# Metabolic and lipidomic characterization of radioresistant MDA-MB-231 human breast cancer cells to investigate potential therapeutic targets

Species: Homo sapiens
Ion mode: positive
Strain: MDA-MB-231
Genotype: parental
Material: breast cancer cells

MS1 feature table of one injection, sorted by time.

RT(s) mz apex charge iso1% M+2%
29 631.3 1.5e4 - - -
29 707.5 1.5e4 - - -
29 575.3 1.4e4 - - -
29 793.4 2.6e4 - - -
29 799.1 1.9e4 - - -
29 777.2 1.8e4 - - -
29 735.4 1.5e4 - - -
29 614.5 1.7e4 - - -
29 586.1 1.6e4 - - -
29 632.9 1.5e4 - - -
29 614.0 1.5e4 - - -
29 1037.8 1.5e4 - - -
29 721.6 1.5e4 - - -
29 780.5 1.5e4 - - -
29 1054.4 1.5e4 - - -
29 769.4 1.4e4 - - -
29 985.4 2.6e4 - - -
29 612.1 2.4e4 - - -
29 600.7 1.9e4 - - -
29 1043.7 1.7e4 - - -
29 768.7 1.7e4 - - -
29 776.2 1.6e4 - - -
29 639.2 1.6e4 - - -
29 768.2 1.6e4 - - -
29 734.8 2.8e4 - - -
29 706.5 2.2e4 1 67 -
29 746.1 2.1e4 - - -
29 721.4 1.9e4 - - -
29 1041.3 1.5e4 - - -
29 1033.8 1.5e4 - - -
30 609.1 2.9e4 - - -
30 596.2 2.5e4 - - -
30 585.3 2.3e4 - - -
30 790.2 2.1e4 - - -
30 627.0 2.1e4 - - -
30 522.7 1.5e4 - - -
30 504.6 1.5e4 - - -
30 1024.3 1.4e4 - - -
30 639.6 1.4e4 - - -
30 795.2 1.4e4 - - -
